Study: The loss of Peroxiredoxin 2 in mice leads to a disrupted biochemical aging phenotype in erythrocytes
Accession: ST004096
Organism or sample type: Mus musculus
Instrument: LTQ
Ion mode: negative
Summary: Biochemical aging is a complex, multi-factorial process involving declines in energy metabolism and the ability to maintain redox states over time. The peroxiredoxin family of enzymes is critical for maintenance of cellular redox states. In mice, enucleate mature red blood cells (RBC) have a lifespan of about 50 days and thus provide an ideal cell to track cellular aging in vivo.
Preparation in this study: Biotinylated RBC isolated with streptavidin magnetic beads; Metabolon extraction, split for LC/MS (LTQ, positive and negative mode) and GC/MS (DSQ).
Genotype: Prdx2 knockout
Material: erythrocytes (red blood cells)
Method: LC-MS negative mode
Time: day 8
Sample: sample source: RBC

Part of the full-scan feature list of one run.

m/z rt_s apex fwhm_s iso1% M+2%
311.3 305 1.1e4 2 - -
648.0 305 8.5e3 2 - -
300.4 305 4.6e3 4 - -
400.2 305 4.1e3 3 - -
310.3 305 2.9e3 4 - -
500.5 305 2.1e3 6 - -
829.7 305 1.8e3 3 - -
568.1 305 1.3e3 3 - -
242.5 305 9.9e3 13 - -
385.0 305 4.3e3 2 - -
524.0 305 2.8e3 3 - -
670.4 305 2.4e3 2 - -
659.8 305 2.1e3 3 - -
484.4 305 2.1e3 4 - -
465.4 305 1.6e3 3 - -
518.1 305 1.6e3 3 - -
874.3 305 1.4e3 7 - -
266.4 306 9.9e3 2 - -
274.1 306 6.9e3 3 - -
463.5 306 1.7e3 5 - -
373.3 306 6.9e3 4 - -
328.9 306 6.6e3 3 - -
376.5 306 6.6e3 10 - -
265.2 306 5.7e3 2 - -
230.1 306 5.7e3 8 - -
441.1 306 3.5e3 3 - -
399.5 306 2.9e3 6 - -
324.3 306 2.5e3 3 - -
386.1 306 2.2e3 3 - -
460.2 306 1.9e3 5 - -
469.6 306 1.7e3 2 - -
206.3 307 1.2e4 2 - -
344.3 307 8.2e3 2 - -
228.3 307 7.7e3 5 - -
371.2 307 4.7e3 4 - -
348.7 307 3.3e3 3 - -
204.4 307 3.2e3 10 - -
383.9 307 2.3e3 3 - -
886.0 307 1.5e3 4 - -
774.0 307 1.4e3 3 - -
